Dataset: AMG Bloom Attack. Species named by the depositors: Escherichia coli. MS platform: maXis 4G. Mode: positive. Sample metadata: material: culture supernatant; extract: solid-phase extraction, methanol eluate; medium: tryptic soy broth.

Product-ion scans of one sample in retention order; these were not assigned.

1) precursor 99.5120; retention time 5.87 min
strong (>30%): 97.0106
medium (5-30%): 98.0065 97.1275 97.0318 88.0020

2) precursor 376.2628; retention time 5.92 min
strong (>30%): 145.0979 119.0862 86.0594
medium (5-30%): 376.2603 245.0679 230.1532 159.1165 155.0540 112.0738 87.0637

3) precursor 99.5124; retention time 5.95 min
strong (>30%): 97.0100 88.0034
medium (5-30%): 98.0016 89.0029 88.0247 79.0028

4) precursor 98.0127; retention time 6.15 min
strong (>30%): 88.0068

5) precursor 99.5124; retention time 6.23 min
strong (>30%): 97.0087 88.0037
medium (5-30%): 98.0073 89.0033

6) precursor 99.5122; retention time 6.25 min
strong (>30%): 98.0057 97.0105
medium (5-30%): 96.9888 88.9998 88.0241 88.0040 82.0666

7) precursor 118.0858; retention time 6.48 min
strong (>30%): 118.0876
medium (5-30%): 114.9811 111.9533 104.9381 94.9415 76.9362 76.9259 75.9270
weak (<5%): 106.0137

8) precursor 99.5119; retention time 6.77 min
strong (>30%): 97.0083 88.0056
medium (5-30%): 98.0070 92.9488

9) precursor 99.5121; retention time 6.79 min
strong (>30%): 97.0099 88.0062
medium (5-30%): 97.0302

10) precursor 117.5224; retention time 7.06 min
strong (>30%): 112.9540 93.9320

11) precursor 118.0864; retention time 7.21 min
strong (>30%): 118.0840
medium (5-30%): 112.9519 94.9428 76.9321
weak (<5%): 105.9414 78.9307

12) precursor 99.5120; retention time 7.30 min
strong (>30%): 98.0071 97.0088
medium (5-30%): 97.0274 89.9499 89.0023 88.0028

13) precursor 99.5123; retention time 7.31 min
strong (>30%): 97.0099
medium (5-30%): 98.0049 92.9945 90.9472 88.0035
weak (<5%): 97.0989

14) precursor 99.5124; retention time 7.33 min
strong (>30%): 97.0082
medium (5-30%): 98.0093 97.9910 96.9178 95.9500 88.9992 88.0520 88.0070
weak (<5%): 96.9397 78.9995

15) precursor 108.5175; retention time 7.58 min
strong (>30%): 107.0094 100.0111

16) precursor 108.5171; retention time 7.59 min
strong (>30%): 106.0150 98.0069
medium (5-30%): 97.0083 88.0052

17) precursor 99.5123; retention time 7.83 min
strong (>30%): 97.0091
medium (5-30%): 88.9936 88.0064 78.9985

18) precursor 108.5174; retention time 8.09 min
strong (>30%): 97.0073 94.0652

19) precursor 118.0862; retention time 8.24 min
strong (>30%): 118.0872
medium (5-30%): 76.9257

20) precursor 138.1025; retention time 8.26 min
strong (>30%): 138.1051
medium (5-30%): 120.9911 120.9708 116.9698 95.0495 94.0652 94.0402 83.0593

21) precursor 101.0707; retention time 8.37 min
strong (>30%): 101.0724 98.0067
medium (5-30%): 90.0016

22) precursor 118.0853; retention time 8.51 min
strong (>30%): 118.0851
medium (5-30%): 94.9427

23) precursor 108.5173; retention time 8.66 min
strong (>30%): 97.0102

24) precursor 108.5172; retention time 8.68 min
strong (>30%): 106.0311 106.0144

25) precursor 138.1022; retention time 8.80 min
strong (>30%): 138.1044
medium (5-30%): 122.0840 118.9989 104.0608 96.0783 95.0598
weak (<5%): 118.0649 116.9709 80.0418

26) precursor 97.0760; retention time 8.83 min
strong (>30%): 97.0759
medium (5-30%): 97.0402 97.0269 96.8854 96.0637

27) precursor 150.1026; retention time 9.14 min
strong (>30%): 150.1003
medium (5-30%): 135.0981 134.0582 127.0209 118.9683 117.0580 111.0791 111.0607 110.0668 80.9350

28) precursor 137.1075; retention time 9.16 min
strong (>30%): 137.1087
medium (5-30%): 122.0828 109.0771 97.0745 96.0743 95.0617 78.0337

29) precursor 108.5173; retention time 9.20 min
strong (>30%): 93.0546

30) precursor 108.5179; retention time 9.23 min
strong (>30%): 92.0482 82.0665

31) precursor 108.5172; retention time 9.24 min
strong (>30%): 93.0469 83.0610

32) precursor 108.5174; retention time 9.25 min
strong (>30%): 92.0311

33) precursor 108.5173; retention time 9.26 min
strong (>30%): 92.0504

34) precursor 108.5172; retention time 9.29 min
strong (>30%): 98.5160

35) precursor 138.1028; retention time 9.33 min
strong (>30%): 138.1052
medium (5-30%): 115.0204 98.0797 96.0803
weak (<5%): 82.0655 80.9480

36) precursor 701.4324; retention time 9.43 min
strong (>30%): 699.4738 646.3718 645.3644
medium (5-30%): 698.9710 698.5973 625.4048 439.2427 247.0267 226.9495 215.1478

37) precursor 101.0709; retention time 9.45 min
strong (>30%): 101.0716
medium (5-30%): 101.1074 100.9086 100.0769

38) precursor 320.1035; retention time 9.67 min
strong (>30%): 252.1165
medium (5-30%): 320.0992 254.1155 253.1242 184.0539 177.1351 176.1496 146.0540 137.0967 131.0750

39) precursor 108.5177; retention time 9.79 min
strong (>30%): 98.5147

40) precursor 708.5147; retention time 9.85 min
strong (>30%): 664.4599 663.4562 495.2679
medium (5-30%): 706.8199 706.1529 607.3948 496.2728 440.2089 439.2051 327.0797

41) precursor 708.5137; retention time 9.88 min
strong (>30%): 664.4577 663.4549 495.2669
medium (5-30%): 708.5158 665.4616 607.3922 551.3281 496.2702 439.2037 327.0781

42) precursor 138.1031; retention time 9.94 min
strong (>30%): 138.1038
medium (5-30%): 119.0485 81.0453
weak (<5%): 135.0694 81.0584

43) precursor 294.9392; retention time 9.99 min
strong (>30%): 158.9654 90.9771
medium (5-30%): 264.1224 254.1436 250.0813 213.1129 210.1135 195.1412 190.0984 139.0529

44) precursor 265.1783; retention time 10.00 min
strong (>30%): 207.1269 206.1412 165.1124 148.0853 124.0861
medium (5-30%): 208.1272 166.0989 149.0913 142.0977 83.0615

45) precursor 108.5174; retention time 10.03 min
strong (>30%): 106.0142 97.0092 96.0086 87.0035
medium (5-30%): 107.0127 105.0128 98.0136 95.0090 88.0047 75.9388

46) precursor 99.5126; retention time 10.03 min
strong (>30%): 97.0092
medium (5-30%): 98.0077 88.0033 87.0035
weak (<5%): 96.9874 96.0108 88.9999

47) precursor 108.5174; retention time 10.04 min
strong (>30%): 96.0088 87.0040
medium (5-30%): 107.0130 106.0157 105.0142 98.0147 97.0104 95.0105 88.0043 86.0061

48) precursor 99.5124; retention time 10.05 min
strong (>30%): 97.0099 96.0087
medium (5-30%): 98.0092 90.9472 89.0012 88.0263 88.0036 87.0043
weak (<5%): 92.9466 74.9401

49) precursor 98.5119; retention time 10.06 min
strong (>30%): 97.0098 96.0095 87.0040
medium (5-30%): 95.0114 90.9471 88.0048 86.0059 77.9989
weak (<5%): 91.0611 79.0145

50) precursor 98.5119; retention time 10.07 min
strong (>30%): 97.0091 96.0093 87.0045
medium (5-30%): 95.0122 86.0060
weak (<5%): 90.9482 89.0041 88.0049

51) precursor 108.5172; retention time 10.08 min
strong (>30%): 96.0092 87.0039
medium (5-30%): 105.0123 86.0070 77.9987
weak (<5%): 104.0149 99.9474 97.0301 97.0094 95.0116

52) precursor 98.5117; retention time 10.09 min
strong (>30%): 96.0088 87.0039
medium (5-30%): 97.0096
weak (<5%): 95.0129 90.9464 88.0220 88.0046 86.0061

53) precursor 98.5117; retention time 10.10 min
strong (>30%): 96.0092 87.0040
medium (5-30%): 97.0096 90.9486 86.0056
weak (<5%): 95.0121 88.0045 77.9974

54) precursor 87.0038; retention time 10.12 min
strong (>30%): 86.0055
medium (5-30%): 87.0023 86.9647 85.5205

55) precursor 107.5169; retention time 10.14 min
strong (>30%): 96.0090 95.0117 86.0058
medium (5-30%): 97.0262 97.0091 91.0055 88.9324 87.0048 84.9983 77.0012

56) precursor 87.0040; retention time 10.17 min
strong (>30%): 87.0063 86.0060
medium (5-30%): 87.5036

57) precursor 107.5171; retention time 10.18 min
strong (>30%): 96.0096 95.0106 86.0066
medium (5-30%): 104.0161 101.0069 98.0089 95.0330 88.9329 87.0042 79.0488

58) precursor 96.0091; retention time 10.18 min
strong (>30%): 96.0083 87.0039

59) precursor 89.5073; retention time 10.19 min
strong (>30%): 87.0042
weak (<5%): 86.0050 77.9987

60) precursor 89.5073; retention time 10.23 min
strong (>30%): 87.0039
weak (<5%): 86.0062 77.9995

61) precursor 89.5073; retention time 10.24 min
strong (>30%): 87.0040
medium (5-30%): 77.9986
weak (<5%): 86.0055

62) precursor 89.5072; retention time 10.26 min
strong (>30%): 87.0038
medium (5-30%): 86.0070
weak (<5%): 77.9991

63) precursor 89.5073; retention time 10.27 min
strong (>30%): 87.0042
medium (5-30%): 77.9979
weak (<5%): 86.0067

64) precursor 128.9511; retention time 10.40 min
strong (>30%): 128.9512
medium (5-30%): 119.0188 111.9726 110.0289 106.0370 105.0154 96.0077 90.9466 88.9496 86.0640

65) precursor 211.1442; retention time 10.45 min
strong (>30%): 211.1462
medium (5-30%): 195.1097 190.9277 183.1479 150.9806 143.9389 130.9581 98.0632 86.0957 84.9580

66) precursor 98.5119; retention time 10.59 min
strong (>30%): 96.0091 87.0045
medium (5-30%): 97.0113 95.0103 90.9523 86.0064
weak (<5%): 89.9394 88.0049 87.0963

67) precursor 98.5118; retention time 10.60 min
strong (>30%): 96.0082 87.0042
medium (5-30%): 95.0116 92.9499 88.0022 77.9989
weak (<5%): 86.0048

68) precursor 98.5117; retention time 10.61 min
strong (>30%): 96.0089 87.0037
medium (5-30%): 97.0058 95.0104
weak (<5%): 90.9468 90.0069 88.0186 86.9260 77.9958

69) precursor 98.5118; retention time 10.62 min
strong (>30%): 96.0087 87.0034
medium (5-30%): 86.0071
weak (<5%): 95.0144 92.9025

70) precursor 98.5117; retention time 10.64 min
strong (>30%): 96.0091 87.0044
medium (5-30%): 97.0090 90.9867 86.0070
weak (<5%): 95.0110 88.9338 87.9444 87.0784 77.9975

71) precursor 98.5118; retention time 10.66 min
strong (>30%): 96.0103 87.0046
medium (5-30%): 97.0086 95.0123 90.9482 77.9995
weak (<5%): 88.0039 85.9990 81.9289 81.0672

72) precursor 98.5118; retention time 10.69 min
strong (>30%): 96.0095 87.0039
medium (5-30%): 97.0114 96.0355 90.9468 88.0222 86.9814
weak (<5%): 88.8988

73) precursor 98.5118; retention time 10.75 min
strong (>30%): 96.0094 87.0040
medium (5-30%): 97.0117 90.9496 88.9529 87.0623
weak (<5%): 86.0073 77.9947

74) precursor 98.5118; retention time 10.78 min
strong (>30%): 96.0084 87.0043
medium (5-30%): 97.0090 95.0112 88.0046 86.0087 82.0488 78.9987
weak (<5%): 89.9628

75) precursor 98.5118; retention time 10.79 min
strong (>30%): 96.0089 87.0037
medium (5-30%): 90.9471 86.0033 83.0494 80.0128 77.9976
weak (<5%): 87.0668

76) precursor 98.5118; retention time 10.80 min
strong (>30%): 96.0078 87.0044
medium (5-30%): 97.0115 90.9446 90.8724 80.0118

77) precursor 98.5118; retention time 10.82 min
strong (>30%): 96.0084 87.0031
medium (5-30%): 90.9507 87.0658 86.0036 77.9952
weak (<5%): 88.9478

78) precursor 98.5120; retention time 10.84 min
strong (>30%): 96.0095 87.0036
medium (5-30%): 97.0081 95.0135 90.9469 87.1051
weak (<5%): 95.9804

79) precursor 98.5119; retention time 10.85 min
strong (>30%): 96.0087 87.0047
medium (5-30%): 97.0065 90.9493 89.9390 77.9999
weak (<5%): 95.9826 95.0119 86.0099 82.9970

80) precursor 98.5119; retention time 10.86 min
strong (>30%): 96.0096 87.0032
medium (5-30%): 96.1330 95.0139 86.0066 77.9929

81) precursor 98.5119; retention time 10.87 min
strong (>30%): 96.0084 87.0044
medium (5-30%): 90.9478

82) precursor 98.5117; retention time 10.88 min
strong (>30%): 96.0097 87.0040
medium (5-30%): 81.0319

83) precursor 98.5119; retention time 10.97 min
strong (>30%): 96.0091 87.0032
medium (5-30%): 82.9957
weak (<5%): 88.9530

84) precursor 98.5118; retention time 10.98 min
strong (>30%): 96.0081 87.0029
medium (5-30%): 96.0851 88.0229

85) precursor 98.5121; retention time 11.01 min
strong (>30%): 96.0093 87.0042
medium (5-30%): 96.1250 95.9778 95.0092 88.9534 86.9908
weak (<5%): 95.9307

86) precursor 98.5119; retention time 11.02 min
strong (>30%): 96.0079 87.0045
medium (5-30%): 81.9637 78.0144 77.9995

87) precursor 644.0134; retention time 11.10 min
strong (>30%): 644.0115
medium (5-30%): 641.7601 530.9408 494.2125 486.8823 385.8221 364.8169 305.0212 206.0275 164.1069

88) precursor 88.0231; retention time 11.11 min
strong (>30%): 88.0221 86.0069 77.9963

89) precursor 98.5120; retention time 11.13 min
strong (>30%): 96.0087 87.0044
medium (5-30%): 95.0086 86.0063

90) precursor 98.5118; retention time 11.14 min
strong (>30%): 96.0087 87.0053
medium (5-30%): 94.0066 90.9468

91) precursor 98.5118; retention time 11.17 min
strong (>30%): 96.0092 87.0057
medium (5-30%): 95.0134 90.9466 87.9987 86.9331 77.9930

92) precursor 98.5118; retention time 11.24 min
strong (>30%): 96.0101 87.0049
medium (5-30%): 97.0114 95.0105 90.9488 86.0045

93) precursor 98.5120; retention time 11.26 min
strong (>30%): 96.0085 87.0042
medium (5-30%): 96.0523 90.9453 87.0531
weak (<5%): 96.1185 95.8685

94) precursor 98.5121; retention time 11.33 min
strong (>30%): 96.0092 87.0039
medium (5-30%): 95.0096 90.9497 88.0804 88.0045 77.9987
weak (<5%): 88.8802

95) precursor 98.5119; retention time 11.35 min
strong (>30%): 96.0079 87.0040
medium (5-30%): 96.9998 86.0065 77.9993

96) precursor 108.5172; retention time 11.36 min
strong (>30%): 96.0087 87.0047
medium (5-30%): 105.0146
weak (<5%): 95.0077 90.9411 90.9061 86.0075 82.9969 78.0005

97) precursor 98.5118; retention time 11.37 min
strong (>30%): 96.0082 87.0039
medium (5-30%): 97.0100 95.0101 90.9461 86.9788 77.9973
weak (<5%): 88.0159

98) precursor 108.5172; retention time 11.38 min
strong (>30%): 96.0092 87.0036
medium (5-30%): 105.0134 95.0105 86.0066 77.9989
weak (<5%): 106.0149 97.0289 97.0101 80.0499

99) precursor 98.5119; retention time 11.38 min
strong (>30%): 96.0096 87.0046
medium (5-30%): 97.0095 95.0144 77.9973
weak (<5%): 90.9457 90.0782 86.0075

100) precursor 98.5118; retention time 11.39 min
strong (>30%): 96.0100 87.0037
medium (5-30%): 97.0099 90.9486 77.9982
